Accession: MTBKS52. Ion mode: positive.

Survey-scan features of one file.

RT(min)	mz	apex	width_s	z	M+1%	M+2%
17.12	682.620	2.9e1	6	-	-	-
17.12	500.516	2.8e1	4	-	-	-
17.12	556.477	2.5e1	4	-	-	-
17.12	473.345	1.9e1	4	-	-	-
17.12	614.564	6.8e1	8	-	-	-
17.12	666.679	5.6e1	3	-	-	-
17.12	355.288	3.7e1	4	-	-	-
17.12	696.654	3.5e1	2	-	-	-
17.12	612.535	3.1e1	5	-	-	-
17.12	492.447	2.9e1	3	-	-	-
17.12	468.451	2.5e1	4	-	-	-
17.12	102.090	2.3e1	16	-	-	-
17.12	357.249	2.1e1	5	-	-	-
17.12	447.902	1.9e1	6	-	-	-
17.13	579.569	6.4e1	27	-	-	-
17.13	656.606	5.5e1	11	-	-	-
17.13	539.529	5.1e1	5	-	-	-
17.13	146.980	4.5e1	11	-	-	-
17.13	712.677	3.5e1	8	-	-	-
17.13	547.508	3.4e1	10	-	-	-
17.13	401.943	3.1e1	8	-	-	-
17.14	577.547	6.4e1	13	-	-	-
17.14	628.577	5.9e1	11	-	-	-
17.14	537.512	5.3e1	6	-	-	-
17.14	525.519	4.6e1	4	-	-	-
17.14	714.686	3.6e1	16	-	-	-
17.14	693.715	3.2e1	4	-	-	-
17.14	488.385	2.7e1	6	-	-	-
17.14	505.456	2.3e1	12	-	-	-
17.14	669.630	2.3e1	5	-	-	-
17.14	744.722	2.0e1	6	-	-	-
17.14	105.956	1.6e1	13	-	-	-
17.15	672.632	6.1e1	7	-	-	-
17.15	614.550	5.9e1	7	1	55	-
17.15	677.674	5.2e1	3	-	-	-
17.15	599.525	2.2e1	6	-	-	-
17.16	560.513	6.5e1	24	-	-	-
17.16	600.552	6.2e1	11	-	-	-
17.16	520.483	5.8e1	10	-	-	-
17.16	535.503	4.8e1	5	-	-	-
17.16	684.655	4.5e1	5	1	57	-
17.16	838.827	4.4e1	3	-	-	-
17.16	665.489	2.5e1	4	-	-	-
17.16	877.846	2.1e1	8	-	-	-
17.17	496.479	6.0e1	6	-	-	-
17.17	692.697	5.8e1	4	-	-	-
17.17	558.494	4.7e1	3	-	-	-
17.17	528.556	3.3e1	4	-	-	-
17.17	103.958	3.1e1	14	-	-	-
17.17	527.542	2.6e1	5	-	-	-
17.17	516.453	2.4e1	5	-	-	-
17.17	464.413	2.3e1	5	-	-	-
17.17	186.148	2.3e1	8	-	-	-
17.17	635.623	6.3e1	3	-	-	-
17.17	555.563	4.6e1	14	-	-	-
17.17	663.660	4.5e1	15	-	-	-
17.17	441.307	4.1e1	12	-	-	-
17.17	777.540	4.0e1	6	-	-	-
17.17	482.467	3.8e1	6	-	-	-
17.17	492.455	3.1e1	11	-	-	-
17.17	575.398	2.5e1	6	-	-	-
17.18	591.567	6.2e1	33	-	-	-
17.18	642.591	5.6e1	4	-	-	-
17.18	549.520	5.0e1	14	-	-	-
17.18	129.989	4.3e1	16	-	-	-
17.18	469.923	3.9e1	2	-	-	-
17.18	544.492	3.5e1	4	-	-	-
17.18	870.777	2.3e1	6	-	-	-
17.18	149.933	2.2e1	7	-	-	-
17.19	1348.876	5.4e1	5	-	-	-
17.19	681.487	4.8e1	5	-	-	-
17.19	537.905	3.6e1	7	-	-	-
17.19	747.524	3.5e1	5	-	-	-
17.19	777.528	3.3e1	6	-	-	-
17.19	694.715	3.1e1	5	-	-	-
17.19	703.685	2.6e1	10	-	-	-
17.19	385.299	2.5e1	8	-	-	-
17.19	705.695	2.3e1	4	-	-	-
17.19	722.524	2.2e1	7	-	-	-
17.19	102.126	1.6e1	5	-	-	-
17.19	485.348	1.4e1	5	-	-	-
17.20	696.513	4.6e1	4	-	-	-
17.20	1084.793	4.1e1	5	-	-	-
17.20	654.603	3.3e1	5	-	-	-
17.20	504.459	3.1e1	3	-	-	-
17.20	752.525	2.8e1	7	-	-	-
17.20	699.664	2.3e1	4	-	-	-
17.20	147.930	1.9e1	10	-	-	-
17.20	423.336	1.7e1	5	-	-	-
17.20	327.245	1.6e1	8	-	-	-
17.20	414.268	1.5e1	6	-	-	-
17.20	1075.739	1.5e1	4	-	-	-
17.21	422.338	6.2e1	11	-	-	-
17.21	743.501	5.8e1	5	-	-	-
17.21	649.642	5.3e1	7	-	-	-
17.21	666.686	5.2e1	3	-	-	-
17.21	589.541	4.8e1	15	-	-	-
17.21	484.484	3.7e1	5	-	-	-
17.21	509.482	2.7e1	3	-	-	-
17.21	438.387	2.2e1	5	-	-	-
17.21	197.978	1.8e1	10	-	-	-
17.22	688.682	5.7e1	5	-	-	-
17.22	591.556	5.5e1	5	-	-	-
17.22	555.573	3.7e1	6	-	-	-
17.22	521.482	3.4e1	5	-	-	-
17.22	680.706	3.2e1	5	-	-	-
17.22	514.533	3.1e1	5	-	-	-
17.22	462.848	1.6e1	6	-	-	-
17.22	515.343	1.2e1	5	-	-	-
17.23	563.537	4.7e1	6	-	-	-
17.23	655.598	2.7e1	9	-	-	-
17.23	713.694	1.4e1	4	-	-	-
17.23	510.496	6.4e1	6	-	-	-
17.23	770.852	6.0e1	4	-	-	-
17.23	678.686	5.9e1	9	-	-	-
17.23	686.654	5.7e1	12	-	-	-
17.23	657.611	3.8e1	4	-	-	-
17.23	504.453	2.9e1	4	-	-	-
17.23	938.773	2.7e1	6	-	-	-
17.23	760.746	2.3e1	4	-	-	-
17.23	454.439	1.9e1	4	-	-	-
17.24	637.636	5.3e1	4	-	-	-
17.24	146.981	4.6e1	18	-	-	-
17.24	561.518	4.1e1	7	-	-	-
17.24	456.454	2.0e1	13	-	-	-
17.24	1006.759	1.7e1	2	-	-	-
17.25	355.282	5.8e1	20	-	-	-
17.25	670.627	5.5e1	12	-	-	-
17.25	629.580	4.5e1	8	-	-	-
17.25	498.501	4.4e1	14	-	-	-
17.25	575.409	4.1e1	6	-	-	-
17.25	557.479	2.8e1	3	-	-	-
17.25	499.512	2.2e1	7	-	-	-
17.25	341.267	2.1e1	8	-	-	-
17.25	476.419	1.9e1	5	-	-	-
17.25	796.763	1.5e1	7	-	-	-
17.26	494.470	4.9e1	18	-	-	-
17.26	659.627	4.5e1	16	-	-	-
17.26	518.470	4.3e1	4	-	-	-
17.26	605.906	3.7e1	7	-	-	-
17.26	103.956	3.1e1	11	-	-	-
17.26	530.460	3.1e1	4	-	-	-
17.26	507.478	2.5e1	6	-	-	-
17.26	715.691	1.9e1	4	-	-	-
17.26	541.426	1.7e1	5	-	-	-
17.26	776.724	1.4e1	4	-	-	-
17.26	839.833	1.2e1	4	-	-	-
17.27	565.557	6.7e1	3	-	-	-
17.27	413.268	5.2e1	5	-	-	-
17.27	677.671	4.0e1	5	-	-	-
17.27	706.718	3.9e1	8	-	-	-
17.27	687.657	3.7e1	13	-	-	-
17.27	730.709	2.8e1	4	-	-	-
17.27	400.322	2.3e1	6	-	-	-
17.28	570.582	5.6e1	3	-	-	-
17.28	480.446	3.0e1	3	-	-	-
17.28	699.220	2.5e1	5	1	60	-
17.28	678.698	6.2e1	4	-	-	-
17.28	512.518	6.0e1	4	-	-	-
17.28	619.598	5.9e1	14	-	-	-
17.28	702.689	5.0e1	15	-	-	-
17.28	535.501	4.6e1	10	-	-	-
17.28	663.657	4.3e1	3	-	-	-
17.28	452.413	2.8e1	12	-	-	-
17.28	698.220	2.7e1	9	-	-	-
17.28	685.206	2.5e1	6	-	-	-
17.28	242.924	1.3e1	7	-	-	-
17.29	546.499	6.2e1	16	-	-	-
17.29	625.649	4.5e1	10	-	-	-
17.29	506.468	4.4e1	3	-	-	-
17.29	838.828	4.4e1	7	-	-	-
17.29	640.698	2.1e1	5	-	-	-
17.29	102.128	1.7e1	6	-	-	-
17.29	423.340	1.7e1	4	-	-	-
17.30	651.658	5.3e1	15	-	-	-
17.30	569.593	3.4e1	4	-	-	-
17.30	495.463	2.6e1	6	-	-	-
17.30	701.695	2.6e1	4	-	-	-
17.31	633.612	6.3e1	21	-	-	-
17.31	623.623	6.0e1	5	-	-	-
17.31	561.509	4.2e1	6	-	-	-
17.31	605.896	3.5e1	5	-	-	-
17.31	464.424	2.8e1	4	-	-	-
17.31	545.479	2.5e1	6	-	-	-
17.31	938.744	2.4e1	5	-	-	-
17.31	473.347	2.2e1	3	-	-	-
17.31	599.643	1.5e1	3	-	-	-
17.32	531.390	6.6e1	4	-	-	-
17.32	551.530	6.1e1	35	-	-	-
17.32	586.526	5.9e1	4	-	-	-
17.32	597.605	5.3e1	8	-	-	-
17.32	572.515	5.2e1	11	-	-	-
17.32	537.526	4.2e1	8	-	-	-
17.32	406.340	3.9e1	3	-	-	-
17.32	544.483	3.6e1	7	-	-	-
17.32	530.473	2.8e1	3	-	-	-
17.32	974.817	2.8e1	6	-	-	-
17.32	809.850	2.5e1	8	-	-	-
17.33	656.609	5.6e1	8	-	-	-
17.33	558.504	4.5e1	6	-	-	-
17.33	559.492	3.2e1	3	-	-	-
17.33	507.466	3.1e1	6	-	-	-
17.33	537.911	3.1e1	4	-	-	-
17.33	712.671	2.9e1	8	-	-	-
17.33	730.725	2.4e1	4	-	-	-
17.33	313.238	2.4e1	6	-	-	-
17.33	397.318	1.9e1	3	-	-	-
17.34	686.661	5.3e1	13	-	-	-
17.34	615.567	3.3e1	7	-	-	-
17.34	478.435	3.2e1	7	-	-	-
17.34	516.447	2.5e1	4	-	-	-
17.34	441.317	2.4e1	3	-	-	-
17.34	486.487	1.9e1	9	-	-	-
17.34	149.928	1.8e1	8	-	-	-
17.34	124.086	1.1e1	5	-	-	-
17.34	551.540	6.4e1	10	-	-	-
17.34	692.693	5.6e1	10	-	-	-
17.34	482.459	4.3e1	5	-	-	-
17.34	679.689	3.4e1	6	-	-	-
17.34	870.774	2.7e1	6	-	-	-
17.34	728.685	2.7e1	5	-	-	-
17.34	530.840	2.6e1	8	-	-	-
17.34	454.437	2.6e1	4	-	-	-
17.34	938.764	2.5e1	4	-	-	-
17.34	721.747	1.8e1	4	-	-	-
17.35	605.576	5.9e1	6	-	-	-
17.35	704.701	5.3e1	7	-	-	-
17.35	686.436	5.2e1	7	-	-	-
17.35	563.534	4.8e1	13	-	-	-
17.35	484.490	3.9e1	7	-	-	-
17.35	511.505	3.3e1	11	-	-	-
17.35	906.816	3.0e1	4	-	-	-
17.35	468.454	2.8e1	8	-	-	-
17.35	476.422	2.4e1	3	-	-	-
17.35	217.101	1.9e1	12	-	-	-
17.36	635.632	6.3e1	10	-	-	-
17.36	623.631	5.9e1	3	-	-	-
17.36	563.541	4.9e1	6	-	-	-
17.36	698.652	4.0e1	7	-	-	-
17.36	643.606	3.1e1	3	-	-	-
17.36	444.332	2.3e1	5	-	-	-
17.36	1110.787	1.5e1	3	-	-	-
17.37	532.479	4.8e1	14	-	-	-
17.37	355.279	4.2e1	8	-	-	-
17.37	542.560	3.9e1	10	-	-	-
17.37	601.547	3.7e1	10	-	-	-
17.37	147.933	1.9e1	5	-	-	-
17.37	450.414	1.6e1	6	-	-	-
17.38	577.554	5.5e1	8	-	-	-
17.38	631.589	5.1e1	4	-	-	-
17.38	661.652	4.2e1	6	-	-	-
17.38	673.640	3.2e1	5	-	-	-
17.38	504.450	3.0e1	8	-	-	-
17.38	543.467	2.3e1	8	-	-	-
17.39	560.522	6.5e1	8	-	-	-
17.39	546.499	5.5e1	7	-	-	-
17.39	494.472	4.7e1	5	-	-	-
17.39	700.679	4.4e1	5	-	-	-
17.39	492.457	3.8e1	9	-	-	-
17.39	509.480	3.3e1	7	-	-	-
17.39	528.549	2.9e1	3	-	-	-
17.39	708.495	2.1e1	4	-	-	-
17.39	726.693	2.0e1	4	-	-	-
17.39	217.107	1.7e1	6	-	-	-
17.39	758.727	1.3e1	5	-	-	-
17.39	569.578	4.4e1	3	-	-	-
17.39	668.620	4.1e1	4	-	-	-
17.39	541.557	3.9e1	3	-	-	-
17.39	605.901	3.8e1	5	-	-	-
17.39	571.478	2.3e1	6	-	-	-
17.39	663.449	2.3e1	4	-	-	-
17.39	664.464	1.6e1	3	-	-	-
17.40	611.613	5.9e1	6	-	-	-
17.40	692.698	4.7e1	5	-	-	-
17.40	544.480	3.0e1	5	-	-	-
17.40	710.673	2.9e1	6	-	-	-
17.40	186.153	2.3e1	6	-	-	-
17.40	877.842	2.0e1	4	-	-	-
17.40	707.719	2.0e1	4	-	-	-
17.40	102.093	1.7e1	8	-	-	-
17.40	499.499	1.5e1	5	-	-	-
17.41	838.832	4.8e1	10	-	-	-
17.41	506.470	4.5e1	5	-	-	-
17.41	584.518	2.9e1	5	-	-	-
17.41	500.517	2.3e1	4	-	-	-
17.42	623.622	6.7e1	6	-	-	-
17.42	607.602	6.5e1	5	-	-	-
17.42	589.549	5.9e1	11	-	-	-
17.42	496.490	4.5e1	5	-	-	-
17.42	645.611	4.4e1	5	-	-	-
17.42	575.528	4.3e1	3	-	-	-
17.42	519.471	3.2e1	10	-	-	-
17.42	326.876	2.1e1	6	-	-	-
17.42	695.730	1.6e1	4	-	-	-
17.43	512.511	6.5e1	5	-	-	-
17.43	549.512	4.1e1	7	-	-	-
17.43	514.526	3.4e1	12	-	-	-
17.43	712.684	3.3e1	5	-	-	-
17.43	974.830	2.8e1	4	-	-	-
17.43	720.730	2.8e1	5	-	-	-
17.44	570.590	5.1e1	4	-	-	-
17.44	643.593	3.7e1	5	-	-	-
17.44	714.683	3.5e1	9	-	-	-
17.44	696.645	3.2e1	8	-	-	-
17.44	612.653	3.0e1	4	-	-	-
17.45	614.558	6.1e1	11	-	-	-
17.45	637.645	5.7e1	14	-	-	-
17.45	642.602	5.6e1	5	-	-	-
17.45	641.590	3.2e1	7	-	-	-
17.45	631.591	4.9e1	3	-	-	-
17.45	484.488	4.3e1	12	-	-	-
17.45	651.661	4.3e1	4	-	-	-
17.45	677.675	4.0e1	5	-	-	-
17.45	425.363	3.4e1	4	-	-	-
17.45	629.585	3.2e1	6	-	-	-
17.45	341.266	2.5e1	3	-	-	-
17.45	454.444	2.0e1	5	-	-	-
17.45	447.900	1.6e1	5	-	-	-
17.45	536.871	1.5e1	3	-	-	-
17.46	625.638	5.6e1	8	-	-	-
17.46	583.602	4.9e1	3	-	-	-
17.46	555.563	4.1e1	13	-	-	-
17.46	681.695	3.3e1	6	-	-	-
17.46	515.427	2.4e1	10	-	-	-
17.46	744.740	2.4e1	5	-	-	-
17.47	556.568	5.3e1	6	-	-	-
17.47	561.527	3.7e1	4	-	-	-
17.47	691.665	3.5e1	4	-	-	-
17.47	559.500	3.3e1	8	-	-	-
17.47	671.624	2.9e1	7	-	-	-
17.47	466.430	2.5e1	7	-	-	-
17.48	649.638	5.5e1	6	-	-	-
17.48	628.589	5.4e1	6	-	-	-
17.48	654.600	5.0e1	5	-	-	-
17.48	537.514	4.4e1	6	-	-	-
17.48	401.939	3.6e1	15	-	-	-
17.48	541.562	3.0e1	3	-	-	-
17.48	693.716	2.6e1	4	-	-	-
17.49	591.568	5.4e1	7	-	-	-
17.49	603.569	4.8e1	17	-	-	-
17.49	494.465	4.5e1	9	-	-	-
17.49	673.633	3.7e1	10	-	-	-
17.49	537.906	3.3e1	5	-	-	-
17.49	477.426	1.7e1	4	-	-	-
17.50	619.594	6.2e1	12	-	-	-
17.50	577.555	5.7e1	6	-	-	-
17.50	539.532	5.2e1	13	-	-	-
17.50	659.634	4.3e1	20	-	-	-
17.50	521.486	3.8e1	12	-	-	-
17.50	698.651	3.8e1	4	-	-	-
17.50	689.675	3.6e1	10	-	-	-
17.50	626.644	3.4e1	5	-	-	-
17.50	514.531	3.3e1	10	-	-	-
17.50	456.455	1.5e1	7	-	-	-
17.50	546.509	5.3e1	4	-	-	-
17.50	651.655	4.8e1	6	-	-	-
17.50	535.498	4.7e1	7	-	-	-
17.50	702.683	4.6e1	4	-	-	-
17.50	547.496	3.7e1	14	-	-	-
17.50	545.490	3.1e1	4	-	-	-
17.50	452.419	2.4e1	6	-	-	-
17.50	977.767	1.1e1	4	-	-	-
17.51	649.644	6.3e1	5	-	-	-
17.51	690.688	6.3e1	34	1	59	-
17.51	672.638	6.1e1	6	-	-	-
17.51	661.647	5.7e1	12	-	-	-
17.51	406.335	4.8e1	12	-	-	-
17.51	714.688	4.2e1	17	-	-	-
17.51	738.681	2.4e1	4	-	-	-
17.51	468.462	2.0e1	4	-	-	-
17.51	453.419	1.9e1	7	-	-	-
17.51	543.580	1.6e1	3	-	-	-
17.52	607.590	6.2e1	6	-	-	-
17.52	496.482	5.7e1	7	-	-	-
17.52	494.475	5.1e1	5	-	-	-
17.52	586.537	4.8e1	16	-	-	-
17.52	680.694	4.7e1	3	-	-	-
17.52	573.510	3.9e1	8	-	-	-
17.52	541.553	3.5e1	3	-	-	-
17.52	557.470	3.4e1	9	-	-	-
17.52	505.444	3.0e1	5	-	-	-
17.52	1042.792	2.3e1	7	-	-	-
17.52	103.954	2.0e1	6	-	-	-
17.52	613.644	2.0e1	4	-	-	-
17.52	438.402	1.8e1	4	-	-	-
17.52	454.442	1.6e1	2	-	-	-
17.52	102.090	1.6e1	6	-	-	-
17.52	170.100	1.6e1	3	-	-	-
17.53	633.607	6.1e1	11	-	-	-
17.53	686.659	5.8e1	16	1	60	-
17.53	600.553	5.7e1	11	-	-	-
17.53	558.498	5.5e1	9	-	-	-
17.53	525.516	4.5e1	18	-	-	-
17.53	533.466	4.3e1	8	-	-	-
17.53	677.687	4.2e1	8	-	-	-
17.53	718.737	3.6e1	10	-	-	-
17.53	480.454	3.4e1	8	-	-	-
17.53	689.662	3.4e1	7	-	-	-
17.53	673.876	2.9e1	11	-	-	-
17.53	478.443	2.7e1	7	-	-	-
